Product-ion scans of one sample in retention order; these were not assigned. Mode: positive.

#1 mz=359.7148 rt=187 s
m/z (Th): 89.0608 104.0710 117.0662 120.0043 133.0911 144.0821 175.0903 210.1084 243.0695 249.9603 271.1340 276.1606 279.8918 287.0812 315.1513 318.1657 350.9881 357.9984
I(rel): 100 38 41 30 32 30 37 38 30 34 35 33 68 30 82 39 37 35

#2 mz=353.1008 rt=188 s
m/z (Th): 121.0451 132.0865 166.0898 189.1150 201.0411 210.1170 261.1156 263.0793 265.1022 280.1152 288.9690 291.1223 307.0894 339.0092 340.0903 346.7455 347.9807 349.0114
I(rel): 26 20 100 46 27 23 20 30 30 30 36 19 28 41 26 33 27 30

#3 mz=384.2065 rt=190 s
m/z (Th): 89.0608 133.0865 139.0684 166.0926 190.0854 215.0245 287.0058 312.0510 326.0179 339.0225 357.0117 359.8435 367.1703 372.0135 373.7119 381.6923 382.2069 384.2076
I(rel): 12 23 5 11 6 7 6 8 6 6 11 6 7 6 11 7 13 100

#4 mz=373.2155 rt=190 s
m/z (Th): 89.0600 104.0425 133.0831 144.0774 147.0677 152.0779 166.0914 204.0934 210.1152 221.1373 247.9332 309.1972 318.0049 348.9999 357.0910 360.0154 362.7448 363.9993
I(rel): 87 22 31 100 22 29 30 22 35 44 29 42 24 55 28 29 25 24

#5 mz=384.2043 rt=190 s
m/z (Th): 89.0572 133.0830 137.9910 144.0825 147.0443 191.9563 210.0804 304.8683 317.1041 318.7670 341.1658 357.0405 361.0287 362.8392 368.0563 368.1372 379.9769 384.2031
I(rel): 20 11 9 10 7 8 7 10 11 7 8 11 21 9 9 8 7 100

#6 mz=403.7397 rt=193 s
m/z (Th): 89.0590 133.0809 166.0955 177.0729 180.7880 188.1044 217.2086 227.1103 232.1271 252.0823 286.9857 321.1281 352.2168 359.1126 373.2171 381.1878 395.2246 395.7292
I(rel): 56 67 100 58 62 67 55 45 47 52 48 52 52 50 55 56 50 77

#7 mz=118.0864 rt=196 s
m/z (Th): 76.9268 118.0869
I(rel): 5 100

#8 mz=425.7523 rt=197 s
m/z (Th): 87.0427 89.0604 102.0234 133.0874 177.1123 181.0321 183.0224 188.1030 210.1272 232.1298 243.1522 254.1442 276.1624 339.0360 395.2423 417.2363 417.7420 418.2414
I(rel): 27 36 17 28 38 17 16 27 17 100 17 18 17 17 17 33 22 27

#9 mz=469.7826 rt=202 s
m/z (Th): 87.0426 89.0598 133.0844 144.0705 155.1020 166.0922 177.1140 188.1056 210.1175 221.1423 232.1314 254.1472 276.1631 458.7787 460.7724 461.2693 461.7677 462.2759
I(rel): 28 49 96 31 28 28 86 54 41 32 34 38 46 54 35 100 36 40

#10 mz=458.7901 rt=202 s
m/z (Th): 131.0730 133.0871 135.0994 166.0893 177.1112 188.1020 190.1205 199.0977 221.1333 243.1533 279.7517 309.2022 398.1863 406.8601 435.1368 446.4672 457.1621 457.2293
I(rel): 9 100 10 13 38 17 13 9 19 9 13 10 9 9 12 9 10 33

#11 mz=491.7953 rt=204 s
m/z (Th): 80.0564 133.0852 144.0754 195.0122 211.1173 219.0827 224.0671 232.1316 240.1535 254.1430 269.0819 344.9557 362.9319 432.9633 436.1460 472.2782 474.2011 490.2241
I(rel): 33 67 65 30 31 30 37 100 30 62 29 29 29 42 38 29 35 45

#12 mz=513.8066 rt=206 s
m/z (Th): 80.0523 89.0592 124.0785 133.0681 133.0869 144.0767 169.0258 175.1113 188.1025 210.1365 221.1497 341.1668 399.0618 502.8070 503.3113 505.2931 505.7894 513.8136
I(rel): 23 66 26 31 100 49 19 28 28 32 37 25 21 28 45 78 27 63

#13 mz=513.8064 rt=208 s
m/z (Th): 103.0390 120.0781 133.0924 143.0890 177.1125 237.1310 276.1609 292.1510 298.1726 306.1577 339.2168 375.9755 394.7137 453.9436 475.8913 505.2962 511.1779 513.8138
I(rel): 64 63 79 71 100 50 59 59 64 48 57 57 52 57 61 57 96 66

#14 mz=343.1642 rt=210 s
m/z (Th): 84.9605 105.0345 162.8764 192.9662 201.0370 205.0892 208.9152 211.0980 223.0355 252.9920 274.1047 284.1560 307.8719 315.0403 326.9276 341.2699
I(rel): 76 53 56 53 85 97 56 65 76 94 47 91 94 94 100 62

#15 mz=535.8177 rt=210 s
m/z (Th): 133.0822 144.0796 188.0978 193.0509 195.0886 210.1104 232.1335 276.1475 277.0988 429.2206 467.0014 487.5726 489.1711 501.6898 503.3211 504.8325 524.8372 527.8060
I(rel): 53 68 50 61 63 56 100 56 50 65 50 52 61 50 50 53 61 55

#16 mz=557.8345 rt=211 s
m/z (Th): 89.0593 122.1041 216.9124 254.1432 329.1695 413.2180 437.9374 502.1037 532.8632 535.1152 547.3407 547.3995 548.0276 549.3085 549.8257 550.3164 550.7332 555.8759
I(rel): 100 28 32 76 30 35 30 38 29 29 60 31 36 63 93 41 32 33

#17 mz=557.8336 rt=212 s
m/z (Th): 133.0870 144.0766 147.0723 161.0426 161.0636 170.8663 177.1113 232.1256 254.1403 278.9104 328.0463 408.2221 451.9789 527.3030 546.8519 547.3779 549.3210 549.8287
I(rel): 47 28 30 31 39 32 100 31 34 29 45 28 36 31 80 55 74 47

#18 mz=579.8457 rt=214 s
m/z (Th): 80.0544 89.0577 129.9832 133.0854 144.0803 166.0962 177.1131 193.0496 232.1281 246.0359 254.1446 320.6948 471.0468 563.2725 571.3432 571.8264 578.0535 579.8401
I(rel): 22 24 21 73 36 28 22 100 25 20 21 29 21 34 36 43 19 44

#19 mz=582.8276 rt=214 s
m/z (Th): 134.0889 166.0904 193.0501 212.0905 232.1226 241.1248 254.1456 353.1371 369.7214 465.2546 477.9465 512.5151 541.1732 571.3343 579.8402 580.3495 580.8420 582.8259
I(rel): 9 14 32 10 8 8 17 8 8 9 8 8 10 20 14 16 10 100

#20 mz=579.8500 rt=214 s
m/z (Th): 89.0594 102.0698 132.1040 133.0888 144.0754 188.1070 193.0577 221.1412 254.1472 263.1490 276.1516 286.0956 392.3069 524.8358 547.1612 560.1248 571.8354 579.8458
I(rel): 30 19 16 23 16 38 18 21 16 25 27 16 15 15 15 17 16 100

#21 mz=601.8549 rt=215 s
m/z (Th): 102.0682 133.0831 144.0817 177.1091 188.1109 207.0571 221.1404 245.9278 254.1416 310.9896 385.0187 525.1315 591.3616 593.3534 593.8422 599.3945 599.8877 601.8495
I(rel): 26 46 29 64 58 32 47 35 34 31 29 34 38 90 36 40 41 100

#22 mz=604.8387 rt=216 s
m/z (Th): 89.0609 90.0619 133.0586 144.0779 177.1145 265.1786 281.1040 315.0451 320.6672 369.1518 593.8733 594.3536 601.3464 601.8339 601.8597 602.3193 603.1577 604.8414
I(rel): 33 15 13 12 29 16 13 15 13 15 13 24 18 23 22 22 15 100

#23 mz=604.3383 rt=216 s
m/z (Th): 133.0849 140.0768 144.0787 153.0792 166.0974 166.9490 177.1087 210.1158 237.0764 254.1387 340.0401 461.1607 511.3137 593.3419 593.8423 601.8475 602.3726 604.3402
I(rel): 41 9 8 9 10 11 17 8 9 8 11 10 9 10 13 21 19 100

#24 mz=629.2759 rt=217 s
m/z (Th): 152.0710 193.9602 297.0901 318.2870 375.0141 391.2051 433.0211 486.9627 491.0328 559.2595 567.1185 573.3535 586.4576 626.3513 626.4385 626.8519 627.3590 629.2841
I(rel): 7 6 5 6 9 6 5 11 5 5 7 6 6 100 8 56 38 35

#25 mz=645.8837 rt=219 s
m/z (Th): 89.0565 133.0876 144.0815 208.1427 221.1399 223.1406 232.1322 255.0769 276.0727 382.2083 493.0035 535.0646 549.7330 598.3547 635.4034 643.9212 644.0090 645.8839
I(rel): 32 34 12 12 14 13 15 14 17 12 13 14 15 18 13 19 100 87

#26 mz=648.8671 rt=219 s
m/z (Th): 87.0462 89.0586 134.0922 175.0955 177.1110 193.0488 232.1366 237.0798 325.0909 386.2275 637.3814 637.8753 645.3606 645.8207 645.8705 646.3846 646.8589 648.8713
I(rel): 10 20 10 10 26 18 12 23 10 12 30 23 16 16 23 51 10 100

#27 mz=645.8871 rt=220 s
m/z (Th): 117.0942 180.1322 221.1371 222.0495 296.9445 298.1725 308.9450 340.2234 373.9058 441.2884 527.3456 564.8751 635.4059 637.3765 643.4081 643.9162 644.0080 645.8833
I(rel): 7 6 7 7 6 10 6 6 7 7 7 6 9 9 9 8 100 26

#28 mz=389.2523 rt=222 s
m/z (Th): 136.0922 167.0297 215.0074 239.0988 240.9746 255.0925 257.0789 280.0265 288.9952 298.9442 313.2089 339.6969 345.0495 354.9376 362.2794 386.9855 387.2328 389.2529
I(rel): 6 4 6 8 8 9 7 7 7 6 5 6 7 6 6 5 7 100

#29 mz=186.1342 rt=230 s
m/z (Th): 95.0189 101.0585 107.0511 116.9709 121.9445 133.9684 140.9941 143.9588 145.1055 146.0999 163.1157 163.8853 163.9398 173.8993 173.9648 181.1220 186.1332
I(rel): 15 10 9 8 11 9 9 5 26 7 100 6 8 10 7 12 24

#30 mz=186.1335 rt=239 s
m/z (Th): 75.0313 77.0022 89.0378 97.0472 107.0528 109.0995 114.9703 117.9909 121.0657 127.0947 145.1046 151.1497 163.1170 164.0915 179.9816 181.1269 182.1264
I(rel): 8 7 6 10 5 6 10 11 8 26 14 6 100 8 10 37 7

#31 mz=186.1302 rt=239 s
m/z (Th): 75.0284 93.0351 99.0619 107.0543 118.9429 123.9475 127.0930 145.1043 149.1350 154.9650 156.0873 162.0055 163.1161 164.1137 171.8941 181.1250 182.1374 186.1298
I(rel): 7 11 7 12 11 6 26 26 6 6 6 6 100 10 6 58 8 18

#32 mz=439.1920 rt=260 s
m/z (Th): 159.1221 162.8316 168.9805 175.9737 177.1105 212.1376 221.1077 245.1474 277.0206 289.1984 319.1582 355.8412 365.1495 405.2602 414.9812 428.0609 437.2444 439.1883
I(rel): 8 8 8 8 8 9 8 8 7 7 17 7 7 7 8 9 12 100

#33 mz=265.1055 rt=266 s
m/z (Th): 115.1112 130.0619 139.0488 215.0356 226.2572 258.9282 265.1077
I(rel): 15 7 10 15 10 6 100

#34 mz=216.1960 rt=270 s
m/z (Th): 94.8974 113.0990 132.8891 155.1052 156.1775 174.1870 175.1931 188.9709 198.1858 199.0291 216.1977
I(rel): 7 8 7 5 13 55 9 9 5 14 100

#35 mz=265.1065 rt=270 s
m/z (Th): 79.0538 148.8911 154.9421 172.9375 189.0971 195.9575 228.9098 237.9998 254.1522 265.1057
I(rel): 6 5 5 6 7 7 7 6 8 100

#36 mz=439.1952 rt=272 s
m/z (Th): 117.0690 119.0650 177.1262 180.1021 249.0731 259.1315 317.1443 319.1544 337.1367 361.0782 379.2617 390.9958 391.8189 392.8187 417.0193 437.1823 437.2313 439.1965
I(rel): 10 8 10 8 8 8 9 9 10 8 11 9 10 8 9 13 9 100

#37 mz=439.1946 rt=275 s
m/z (Th): 80.9497 93.0714 137.0082 137.1019 159.0978 270.1492 297.0421 308.1744 314.0240 319.1321 322.2404 324.8614 379.1748 389.7636 395.0094 397.2410 400.7071 439.1982
I(rel): 7 7 7 8 9 5 8 6 7 6 6 6 13 6 5 7 7 100

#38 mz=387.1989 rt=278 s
m/z (Th): 133.0683 161.1325 199.1538 207.1438 229.2174 255.0164 276.0409 310.9194 327.2494 335.2583 341.1978 342.1960 364.9032 367.2786 372.2013 385.1706 385.2186 387.2026
I(rel): 3 3 3 3 4 4 3 3 3 3 15 4 3 4 3 8 2 100

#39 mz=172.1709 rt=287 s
m/z (Th): 102.9482 130.0151 131.9305 138.9564 147.9946 149.9446 153.9610 167.9551 172.1705
I(rel): 4 6 3 7 5 10 5 6 100

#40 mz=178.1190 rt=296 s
m/z (Th): 119.0506 165.9817 178.1214
I(rel): 18 7 100

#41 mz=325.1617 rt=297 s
m/z (Th): 86.0967 98.9830 117.0642 151.1455 183.0982 205.1214 233.1111 245.1113 249.1852 251.0020 257.1386 264.1650 266.1717 281.1116 323.1017 323.1652 323.2646 325.1649
I(rel): 7 8 7 6 4 5 6 5 5 4 5 7 5 5 5 14 6 100

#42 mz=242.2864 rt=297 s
m/z (Th): 81.0667 130.1650 163.1114 179.1177 219.0216 223.1663 228.9143 242.2849
I(rel): 9 11 6 7 5 9 10 100

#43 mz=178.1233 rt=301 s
m/z (Th): 81.0679 119.0502 172.9495 178.1245
I(rel): 8 28 12 100

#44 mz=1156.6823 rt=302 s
m/z (Th): 184.1735 212.1631 232.0997 299.2084 327.1698 328.2221 356.2188 470.2551 538.3273 556.3322 601.3607 669.4197 858.4818 859.4796 945.5176 946.5226 1138.6681 1156.6853
I(rel): 13 18 9 10 15 12 12 10 15 19 25 28 9 9 20 13 11 100

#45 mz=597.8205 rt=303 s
m/z (Th): 117.0912 147.0850 148.8965 149.0214 175.1363 193.0478 233.1725 237.0798 238.0771 268.0983 291.2175 321.1397 385.0974 429.1173 503.2719 572.2453 577.1344 597.8226
I(rel): 35 11 13 47 17 100 29 30 15 11 23 11 54 11 12 11 31 78

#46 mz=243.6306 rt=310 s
m/z (Th): 99.1161 151.1107 167.1069 183.0943 184.1733 191.1817 211.1012 219.0838 223.1103 227.1932 229.1551 232.1220
I(rel): 61 82 45 66 53 87 95 68 76 100 66 71

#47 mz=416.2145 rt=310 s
m/z (Th): 91.0553 103.0389 107.0860 119.0856 120.0897 135.0813 136.0822 147.0688 357.1524
I(rel): 2 2 3 100 14 14 2 2 2

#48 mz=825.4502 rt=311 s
m/z (Th): 149.1366 222.9666 259.1035 348.0606 358.1532 380.0905 410.7268 411.2033 415.2332 415.7327 437.1934 437.2476 438.1990 446.2310 516.1779 586.8690 779.4032 780.4294
I(rel): 8 8 7 8 11 9 8 25 8 13 100 8 28 8 8 9 10 9

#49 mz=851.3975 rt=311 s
m/z (Th): 119.0846 129.0604 149.0616 227.1839 231.0924 281.1313 361.1510 415.2150 416.2156 417.2150 432.2444 433.2442 437.1942 438.1988 439.1981 439.3024 614.0995 849.0256
I(rel): 9 2 4 2 3 5 2 15 13 5 8 4 100 23 8 2 3 2

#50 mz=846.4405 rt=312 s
m/z (Th): 119.0858 120.0894 135.0795 147.0856 238.9323 255.0946 281.1387 372.1540 388.9666 415.2136 416.2184 432.2444 437.1926 541.0427 544.9961 715.0813 761.2458 844.3477
I(rel): 53 7 24 7 7 7 18 6 6 99 32 37 100 8 7 7 7 7

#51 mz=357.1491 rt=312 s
m/z (Th): 99.9859 105.0730 135.1229 146.1064 184.1662 204.8434 215.1090 241.1986 253.1486 265.2597 268.1467 295.1679 297.0183 342.2512 352.8320 355.2610 357.1483
I(rel): 8 8 10 10 5 5 7 6 10 7 11 9 6 8 6 17 100

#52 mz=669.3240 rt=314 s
m/z (Th): 86.0614 161.0826 211.9389 221.1485 225.0870 266.9410 288.8788 343.1313 344.1350 357.1457 358.1494 359.1070 373.1186 406.0602 472.6888 622.0293 652.1942 666.2991
I(rel): 8 7 8 13 7 8 8 10 8 100 6 13 6 7 7 13 7 7

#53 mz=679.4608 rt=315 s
m/z (Th): 99.9900 101.0590 117.0934 119.0973 143.0717 199.1240 343.1335 370.0975 391.2038 502.3144 525.2865 561.2970 615.5378 642.3074 650.3942 653.0129 677.3026 679.4647
I(rel): 3 2 3 2 3 3 4 3 3 2 3 2 3 3 3 3 3 100

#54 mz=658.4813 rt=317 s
m/z (Th): 117.0912 118.0901 175.1327 227.2027 233.1764 250.1748 291.2127 308.9387 343.1276 349.2207 349.2548 357.1519 358.1638 362.9531 367.2708 425.3120 442.8650 658.4741
I(rel): 92 6 100 8 62 6 11 10 10 6 17 23 8 6 9 8 7 13

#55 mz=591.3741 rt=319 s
m/z (Th): 89.0620 213.0287 213.1136 278.0854 353.2135 365.6860 386.2080 401.7850 412.7068 445.2763 473.2652 475.2269 487.3061 506.9760 521.9568 545.3712 574.1852 591.3714
I(rel): 4 4 5 4 4 4 6 6 5 4 5 5 4 4 6 14 4 100

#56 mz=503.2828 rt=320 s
m/z (Th): 127.0179 197.1281 220.9915 227.1659 247.1845 266.1147 315.1790 341.1570 369.2196 391.1482 420.6670 457.2705 458.1788 459.2970 460.1608 472.1751 474.0158 503.2857
I(rel): 6 6 7 7 7 5 6 6 6 7 6 11 6 6 6 5 6 100

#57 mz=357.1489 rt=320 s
m/z (Th): 102.0462 118.0933 133.0631 147.1171 171.0136 197.1278 199.0172 199.1795 260.2093 307.2638 313.1855 329.9070 332.1965 339.2654 341.2518 355.1646 355.2941 357.1468
I(rel): 4 5 5 5 6 4 5 7 4 6 6 5 5 4 4 5 10 100

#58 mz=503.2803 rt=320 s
m/z (Th): 131.0882 168.0932 185.1326 248.1718 299.0199 309.2109 311.1136 387.3937 399.2388 405.1674 418.4182 429.2359 457.2764 457.3974 458.2797 481.1590 501.3323 503.2822
I(rel): 3 2 4 4 2 3 4 3 3 4 4 3 13 3 5 4 4 100

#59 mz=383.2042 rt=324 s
m/z (Th): 87.0221 160.1186 193.2017 207.0968 221.1514 288.0057 291.1681 293.1464 323.1896 324.2278 329.1389 334.2577 381.2352 383.2073
I(rel): 7 7 5 8 10 7 7 6 16 11 12 7 19 100

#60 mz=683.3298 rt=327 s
m/z (Th): 163.1514 219.1651 275.1866 351.1650 357.0940 357.1471 358.1608 371.1619 372.1642 376.1619 384.2701 455.0134 537.0408 561.2663 635.4514 676.6370 679.4689 681.3213
I(rel): 15 8 8 9 8 100 14 86 17 7 10 7 9 7 8 9 12 8

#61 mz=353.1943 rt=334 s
m/z (Th): 77.0066 79.0525 95.0815 109.1026 151.1505 163.1109 169.0360 171.0118 219.1096 250.2981 260.1885 293.1741 294.1787 331.1877 335.2800 351.0565 351.2132 353.1955
I(rel): 1 2 3 3 11 2 2 2 1 2 2 7 4 2 2 2 12 100

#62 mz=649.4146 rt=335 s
m/z (Th): 87.0463 133.1040 143.0924 150.1336 261.0002 287.1981 295.1462 317.0509 345.2163 347.3395 491.3167 545.3815 561.3377 588.1183 603.4114 618.8718 646.3668 649.4146
I(rel): 4 5 4 6 6 6 4 4 5 6 4 4 6 4 7 4 5 100

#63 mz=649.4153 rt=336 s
m/z (Th): 118.0880 167.1423 172.1050 178.9330 185.1298 227.1749 327.1130 335.1668 347.2264 391.2192 445.2817 529.1902 582.2911 603.3907 605.2772 640.5831 647.3985 649.4164
I(rel): 5 7 5 6 5 6 5 9 6 6 4 5 7 5 4 6 5 100

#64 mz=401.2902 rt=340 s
m/z (Th): 113.9641 116.9620 133.9703 175.1489 193.1608 219.1135 228.0889 237.0222 247.9333 325.9836 335.9987 347.9878 363.3008 376.0044 376.9990 380.8515 399.2597 401.2881
I(rel): 7 6 13 6 6 8 9 8 6 6 6 6 6 7 13 6 14 100

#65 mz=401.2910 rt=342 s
m/z (Th): 134.9671 155.1049 164.9553 234.9195 267.1536 287.9525 292.2711 311.2867 339.6610 360.3278 365.1203 367.0020 371.9630 399.2731 401.2862
I(rel): 8 7 8 5 5 8 7 6 9 6 6 9 7 10 100

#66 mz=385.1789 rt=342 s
m/z (Th): 91.0562 131.0876 145.1033 166.1335 196.1371 223.9731 243.1537 342.2201 360.2186 383.2257 383.2692 385.1776
I(rel): 9 6 10 6 8 7 13 7 13 22 12 100

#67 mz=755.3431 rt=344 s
m/z (Th): 131.0884 145.1026 173.1254 430.2676 455.2505 486.9227 515.2765 516.3139 575.2866 599.9908 622.0312 633.3201 636.3102 695.3185 705.9306 710.9457 753.3705 755.3441
I(rel): 14 16 11 11 11 12 10 11 11 9 11 15 9 31 11 10 52 100

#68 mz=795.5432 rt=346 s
m/z (Th): 175.1444 176.1228 177.0905 177.1352 243.1206 243.1848 293.2258 353.7346 385.1754 537.2543 553.3028 583.1675 733.3724 749.3480 775.5501 780.8021 791.5541 795.5496
I(rel): 9 4 4 5 4 6 4 4 6 4 4 4 4 7 4 5 6 100

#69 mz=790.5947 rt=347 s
m/z (Th): 117.0903 131.0909 276.2125 299.2060 315.0330 385.1905 415.1797 436.1873 465.1791 542.3618 671.3611 693.4705 741.9043 743.3483 748.3358 757.0443 771.8569 790.5967
I(rel): 100 26 23 23 36 23 29 23 28 26 28 32 23 22 23 26 25 100

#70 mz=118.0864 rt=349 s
m/z (Th): 115.0543 118.0862
I(rel): 3 100

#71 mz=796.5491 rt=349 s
m/z (Th): 175.1355 203.0912 253.1561 253.2122 279.6894 311.1005 383.1216 385.1862 389.2589 462.4559 476.2881 538.1021 562.4327 747.3740 751.9921 756.3829 771.3159 796.5522
I(rel): 3 3 3 3 3 2 2 2 2 2 2 2 2 2 2 3 2 100

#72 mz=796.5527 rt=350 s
m/z (Th): 83.0852 180.1047 297.1463 309.1020 313.2792 329.1889 385.1936 457.3245 479.2172 497.3226 737.3289 741.0140 759.3735 777.9537 793.5668 794.4636 794.5755 796.5433
I(rel): 2 3 2 2 4 2 2 2 3 2 2 2 2 2 3 2 2 100

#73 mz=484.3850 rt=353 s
m/z (Th): 85.1026 89.0592 133.0872 177.1124 265.1568 327.1405 327.2020 328.2065 366.1755 375.0493 406.2603 415.1951 419.1755 467.3048 467.3610 468.3633 481.3649 484.3872
I(rel): 8 37 38 14 6 7 73 9 9 7 7 6 9 7 100 36 6 63

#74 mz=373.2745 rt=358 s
m/z (Th): 97.0656 109.0662 110.1065 133.0656 135.1220 159.1189 193.1279 203.1419 212.9171 235.1425 237.1634 241.1494 299.2275 337.1570 337.2583 355.2615 371.1669 373.2781
I(rel): 20 22 9 6 8 6 6 9 8 6 6 5 11 7 19 14 6 100

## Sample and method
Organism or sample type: Homo sapiens
Mass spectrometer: maXis impact HD
Method: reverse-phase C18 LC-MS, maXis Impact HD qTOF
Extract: 90% ethanol-water
Material: stool (fecal swab)
Data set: American Gut Phase 1 - Metabolomics
Keywords: human, stool, fecal, metabolome
Accession: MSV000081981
